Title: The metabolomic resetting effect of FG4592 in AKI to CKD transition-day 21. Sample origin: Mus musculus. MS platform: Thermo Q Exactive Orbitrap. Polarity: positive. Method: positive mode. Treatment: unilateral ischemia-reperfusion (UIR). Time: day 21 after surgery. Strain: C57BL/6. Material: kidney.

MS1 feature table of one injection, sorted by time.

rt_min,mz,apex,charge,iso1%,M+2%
9.88,151.1,4.4e5,1,18,-
9.88,119.1,3.0e5,-,-,-
9.88,99.5,2.4e5,-,-,-
9.91,144.1,6.0e5,-,-,-
9.91,156.1,2.8e5,-,-,-
9.91,374.2,2.6e5,-,-,-
9.94,306.3,2.3e6,-,-,-
9.94,154.0,5.3e5,-,-,-
9.94,244.1,3.2e5,-,-,-
9.94,119.1,2.5e5,-,-,-
9.96,110.5,4.1e5,-,-,-
9.96,109.0,3.1e5,-,-,-
9.96,206.1,3.1e5,-,-,-
9.99,307.3,1.7e6,-,-,-
9.99,128.1,8.4e5,-,-,-
10.01,118.1,4.2e6,-,-,-
10.01,132.1,3.0e6,1,8,5
10.01,127.0,9.2e5,-,-,-
10.01,144.1,7.3e5,-,-,-
10.01,129.1,5.2e5,-,-,-
10.01,157.0,4.7e5,-,-,-
10.01,187.1,3.5e5,-,-,-
10.04,237.2,2.7e5,-,-,-
10.06,132.1,2.9e6,1,8,-
10.06,331.2,1.6e6,-,-,-
10.06,113.0,1.5e6,-,-,-
10.06,350.3,1.4e6,1,21,-
10.06,112.0,4.4e5,-,-,-
10.06,125.1,2.2e5,-,-,-
10.09,101.1,5.9e5,-,-,-
10.09,129.1,5.6e5,-,-,-
10.09,304.3,2.9e5,-,-,-
10.09,179.1,2.2e5,-,-,-
10.09,214.0,2.1e5,-,-,-
10.11,300.3,1.5e6,1,9,-
10.11,300.8,6.4e5,-,-,-
10.11,127.1,6.2e5,-,-,-
10.11,151.1,5.6e5,-,-,-
10.11,198.1,5.3e5,-,-,-
10.11,244.2,3.9e5,-,-,-
10.11,131.1,3.7e5,-,-,-
10.11,129.1,3.5e5,-,-,-
10.11,238.1,3.1e5,-,-,-
10.11,152.1,2.8e5,-,-,-
10.11,200.9,2.6e5,-,-,-
10.11,172.2,2.2e5,-,-,-
10.14,114.1,1.6e6,1,8,-
10.14,200.5,7.5e5,-,-,-
10.14,188.1,2.9e5,-,-,-
10.14,599.5,2.6e5,1,50,-
10.14,214.2,2.5e5,-,-,-
10.16,123.1,1.2e6,-,-,-
10.16,111.1,8.4e5,1,10,-
10.16,194.1,5.9e5,-,-,-
10.16,138.1,4.1e5,-,-,-
10.16,207.1,3.7e5,-,-,-
10.16,169.1,2.2e5,-,-,-
10.19,132.1,3.0e6,-,-,-
10.19,190.0,2.7e6,-,-,-
10.19,205.1,2.3e6,-,-,-
10.19,171.1,2.2e6,-,-,-
10.19,102.1,2.2e6,-,-,-
10.19,199.2,7.8e5,-,-,-
10.19,89.5,3.9e5,-,-,-
10.19,131.1,3.8e5,-,-,-
10.19,119.1,2.6e5,-,-,-
10.19,207.1,2.3e5,-,-,-
10.21,194.1,7.1e5,-,-,-
10.21,186.2,4.3e5,-,-,-
10.21,110.5,3.4e5,-,-,-
10.21,164.1,2.6e5,-,-,-
10.24,116.1,2.1e6,-,-,-
10.24,139.0,8.6e5,-,-,-
10.24,167.0,7.7e5,-,-,-
10.24,114.1,4.7e5,-,-,-
10.24,132.1,4.1e5,-,-,-
10.24,99.5,2.3e5,-,-,-
10.27,137.0,2.5e6,-,-,-
10.27,205.1,1.9e6,-,-,-
10.27,136.1,1.0e6,-,-,-
10.27,417.3,6.5e5,1,15,-
10.27,417.8,4.0e5,-,-,-
10.27,90.5,3.9e5,-,-,-
10.27,128.1,3.5e5,-,-,-
10.27,121.0,3.3e5,-,-,-
10.27,208.0,2.4e5,-,-,-
10.27,142.1,2.1e5,-,-,-
10.27,81.5,2.0e5,-,-,-
10.29,183.1,5.8e5,-,-,-
10.32,111.0,1.3e6,-,-,-
10.32,110.5,4.0e5,-,-,-
10.34,155.0,3.8e6,1,6,-
10.34,102.0,1.6e6,1,6,-
10.34,200.0,1.1e6,-,-,-
10.34,123.1,1.0e6,-,-,-
10.34,128.1,8.9e5,-,-,-
10.34,112.0,6.8e5,-,-,-
10.34,199.2,6.6e5,-,-,-
10.34,151.1,5.6e5,-,-,-
10.34,133.1,4.5e5,-,-,-
10.34,150.1,3.5e5,-,-,-
10.34,174.1,3.0e5,-,-,-
10.34,192.0,2.9e5,-,-,-
10.34,123.0,2.7e5,-,-,-
10.34,172.1,2.6e5,-,-,-
10.34,154.1,2.6e5,-,-,-
10.34,181.1,2.3e5,-,-,-
10.34,394.3,2.2e5,-,-,-
10.34,284.3,2.0e5,-,-,-
10.37,300.1,3.6e6,-,-,-
10.37,137.0,2.1e6,-,-,-
10.37,114.1,1.8e6,-,-,-
10.37,102.1,8.5e5,1,12,-
10.37,101.1,7.2e5,-,-,-
10.37,256.2,3.0e5,-,-,-
10.37,504.3,2.9e5,-,-,-
10.37,119.1,2.9e5,-,-,-
10.37,158.1,2.4e5,-,-,-
10.39,223.2,4.1e6,1,16,-
10.39,200.0,1.0e6,-,-,-
10.39,144.1,9.3e5,-,-,-
10.39,194.1,7.1e5,1,13,-
10.39,144.1,5.2e5,-,-,-
10.39,158.1,4.9e5,-,-,-
10.39,141.1,3.9e5,-,-,-
10.42,280.2,3.8e6,1,9,-
10.42,132.1,3.0e6,-,-,-
10.42,127.0,9.5e5,-,-,-
10.42,187.1,3.3e5,-,-,-
10.42,117.1,2.2e5,-,-,-
10.42,153.0,2.0e5,-,-,-
10.44,101.1,2.0e6,-,-,-
10.44,136.1,9.0e5,-,-,-
10.44,98.0,3.0e5,-,-,-
10.44,136.1,2.2e5,-,-,-
10.47,132.1,3.0e6,1,7,-
10.47,255.1,2.2e6,-,-,-
10.47,200.0,9.8e5,-,-,-
10.47,101.1,6.4e5,-,-,-
10.47,194.1,6.3e5,-,-,-
10.47,335.2,4.4e5,-,-,-
10.47,206.1,3.1e5,-,-,-
10.49,122.5,8.3e5,-,-,-
10.49,232.2,7.6e5,1,13,-
10.49,112.0,5.3e5,-,-,-
10.49,310.2,4.1e5,-,-,-
10.49,169.1,2.1e5,-,-,-
10.52,172.2,4.4e5,-,-,-
10.54,132.1,2.8e6,1,8,-
10.54,130.1,6.7e5,-,-,-
10.54,157.0,5.9e5,-,-,-
10.54,288.2,3.7e5,-,-,-
10.54,267.1,3.2e5,-,-,-
10.54,798.8,2.5e5,-,-,-
10.57,136.1,1.0e6,1,17,-
10.57,112.0,6.1e5,-,-,-
10.57,151.1,4.4e5,-,-,-
10.57,193.1,3.9e5,-,-,-
10.57,181.0,2.5e5,-,-,-
10.59,152.0,2.3e5,-,-,-
10.62,353.2,3.7e6,-,-,-
10.62,112.0,7.2e5,-,-,-
10.62,107.1,5.2e5,-,-,-
10.64,132.1,3.0e6,-,-,-
10.64,200.1,1.4e6,1,8,-
10.64,176.1,1.1e6,-,-,-
10.64,144.1,1.0e6,-,-,-
10.64,120.1,8.5e5,-,-,-
10.64,224.1,6.3e5,-,-,-
10.64,439.3,2.5e5,-,-,-
10.67,155.0,3.4e6,-,-,-
10.67,394.2,3.0e6,-,-,-
10.67,317.2,2.7e6,-,-,-
10.67,205.1,1.9e6,-,-,-
10.67,114.1,1.7e6,1,8,-
10.67,123.1,1.3e6,-,-,-
10.67,388.3,9.3e5,-,-,-
10.67,409.2,8.6e5,-,-,-
10.67,101.1,7.6e5,-,-,-
10.67,416.3,7.0e5,-,-,-
10.67,130.1,5.9e5,-,-,-
10.67,158.1,5.0e5,-,-,-
10.67,99.1,2.3e5,-,-,-
10.67,135.1,2.3e5,-,-,-
10.70,128.1,9.2e5,-,-,-
10.70,199.2,6.5e5,-,-,-
10.70,153.1,4.1e5,-,-,-
10.70,324.2,3.9e5,-,-,-
10.70,256.3,3.9e5,1,24,-
10.70,187.1,3.1e5,-,-,-
10.70,174.1,3.1e5,-,-,-
10.70,181.1,2.6e5,-,-,-
10.70,237.1,2.3e5,-,-,-
10.70,164.1,2.1e5,-,-,-
10.72,111.1,6.6e5,-,-,-
10.72,129.1,6.1e5,-,-,-
10.72,171.1,4.5e5,-,-,-
10.72,121.0,4.0e5,-,-,-
10.72,169.1,2.2e5,-,-,-
10.72,139.1,2.0e5,-,-,-
